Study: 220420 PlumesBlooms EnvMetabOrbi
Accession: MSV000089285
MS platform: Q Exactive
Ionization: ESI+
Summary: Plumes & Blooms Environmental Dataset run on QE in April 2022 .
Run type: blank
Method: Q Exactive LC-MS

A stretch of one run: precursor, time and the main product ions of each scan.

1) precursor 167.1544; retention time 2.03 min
- S > 30 %: 84.960 167.154
- M 10–30 %: 102.970
- W ≤ 10 %: 107.086 120.981 125.987 126.128 139.123 143.997

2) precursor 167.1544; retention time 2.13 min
- S > 30 %: 84.960 167.155
- M 10–30 %: 102.970
- W ≤ 10 %: 107.086 120.981 125.986 126.128 139.123 143.997

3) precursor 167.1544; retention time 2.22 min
- S > 30 %: 84.960 167.154
- M 10–30 %: 102.970
- W ≤ 10 %: 107.085 120.981 125.986 126.128 139.123 143.997

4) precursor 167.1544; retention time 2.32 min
- S > 30 %: 84.960 167.154
- M 10–30 %: 102.970
- W ≤ 10 %: 120.981 125.986 126.128 139.123 143.997

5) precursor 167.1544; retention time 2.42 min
- S > 30 %: 84.960 167.155
- M 10–30 %: 102.970
- W ≤ 10 %: 120.981 125.986 126.128 139.123 143.997

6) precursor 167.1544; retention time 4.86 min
- S > 30 %: 84.960 167.154
- M 10–30 %: 102.970
- W ≤ 10 %: 120.981 125.986 126.128 139.123 143.997

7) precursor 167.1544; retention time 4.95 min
- S > 30 %: 84.960 167.154
- M 10–30 %: 102.970
- W ≤ 10 %: 120.981 125.986 126.128 139.123 143.997

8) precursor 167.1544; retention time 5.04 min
- S > 30 %: 84.960 167.154
- M 10–30 %: 102.970
- W ≤ 10 %: 120.981 125.986 126.128 139.123 143.997

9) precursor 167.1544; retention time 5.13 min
- S > 30 %: 84.960 167.154
- M 10–30 %: 102.970
- W ≤ 10 %: 120.981 125.986 126.128 139.123 143.997

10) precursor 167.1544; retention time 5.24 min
- S > 30 %: 84.960 167.154
- M 10–30 %: 102.970
- W ≤ 10 %: 120.981 125.986 126.128 139.123 143.997

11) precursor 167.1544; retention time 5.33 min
- S > 30 %: 84.960 167.154
- M 10–30 %: 102.970
- W ≤ 10 %: 120.981 125.986 126.128 139.123 143.997

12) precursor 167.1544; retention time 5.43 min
- S > 30 %: 84.960 167.154
- M 10–30 %: 102.970
- W ≤ 10 %: 120.981 125.986 126.128 139.123 143.997

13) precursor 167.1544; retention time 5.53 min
- S > 30 %: 84.960 167.155
- M 10–30 %: 102.970
- W ≤ 10 %: 120.981 125.986 139.123 143.997

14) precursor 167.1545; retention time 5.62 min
- S > 30 %: 84.960 167.155
- M 10–30 %: 102.970
- W ≤ 10 %: 120.981 125.986 126.128 139.123 143.997

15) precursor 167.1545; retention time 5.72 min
- S > 30 %: 84.960 167.155
- M 10–30 %: 102.970
- W ≤ 10 %: 120.981 125.986 126.128 139.123 143.997

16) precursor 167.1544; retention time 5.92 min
- S > 30 %: 84.960 167.154
- M 10–30 %: 102.970
- W ≤ 10 %: 120.981 125.986 126.128 139.123 143.997

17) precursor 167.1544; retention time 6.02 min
- S > 30 %: 84.960 167.154
- M 10–30 %: 102.970
- W ≤ 10 %: 120.981 125.986 126.128 139.123 143.997

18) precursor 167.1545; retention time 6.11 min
- S > 30 %: 84.960 167.154
- M 10–30 %: 102.970
- W ≤ 10 %: 120.981 125.986 126.128 139.123 143.997

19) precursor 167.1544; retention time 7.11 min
- S > 30 %: 84.960 167.155
- M 10–30 %: 102.970
- W ≤ 10 %: 120.981 125.986 126.128 139.123 143.997

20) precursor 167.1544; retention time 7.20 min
- S > 30 %: 84.960 167.155
- M 10–30 %: 102.970
- W ≤ 10 %: 120.981 123.117 125.986 126.127 139.123 143.997

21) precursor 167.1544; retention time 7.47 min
- S > 30 %: 84.960 167.154
- M 10–30 %: 102.970
- W ≤ 10 %: 120.981 125.986 126.128 139.123 143.997

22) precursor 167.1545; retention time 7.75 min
- S > 30 %: 84.960 167.154
- M 10–30 %: 102.970
- W ≤ 10 %: 120.981 125.987 126.128 139.123 143.997

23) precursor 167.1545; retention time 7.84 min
- S > 30 %: 84.960 167.154
- M 10–30 %: 102.970
- W ≤ 10 %: 120.981 125.986 126.128 139.123 143.997

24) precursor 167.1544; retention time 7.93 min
- S > 30 %: 84.960 167.154
- M 10–30 %: 102.970
- W ≤ 10 %: 120.981 125.986 126.128 139.123 143.997

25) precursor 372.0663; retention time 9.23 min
- S > 30 %: 98.984 174.992
- M 10–30 %: 251.000
- W ≤ 10 %: 90.977 203.948 253.909 269.266 311.962 314.270 314.329 314.364 327.008

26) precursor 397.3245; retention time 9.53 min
- S > 30 %: 379.314
- M 10–30 %: 339.154 397.325
- W ≤ 10 %: 98.983 321.327

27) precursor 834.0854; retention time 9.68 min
- S > 30 %: 125.000 169.026
- M 10–30 %: 151.016 245.034
- W ≤ 10 %: 98.984 126.968 195.042 201.008 204.966 239.068 247.032 267.004 291.741 321.041 323.041 337.045 407.726 601.669 676.570 741.066

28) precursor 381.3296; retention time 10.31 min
- S > 30 %: 381.330
- M 10–30 %: 129.048 145.043
- W ≤ 10 %: 77.006 79.021 90.977 91.890 95.016 113.017 131.027 133.843 147.022 184.889 248.751 322.390 347.287 363.320 365.299

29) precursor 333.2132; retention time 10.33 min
- S > 30 %: 333.213
- M 10–30 %: 104.968 122.978
- W ≤ 10 %: 80.948 85.101 91.062 102.952 128.954 184.889 253.123

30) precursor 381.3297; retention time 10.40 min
- S > 30 %: 381.330
- M 10–30 %: 129.048 145.043
- W ≤ 10 %: 77.005 93.037 95.016 109.101 113.017 131.027 147.023 184.889 217.249 292.760 309.838 314.385 347.288 363.320 365.299 375.458 377.450
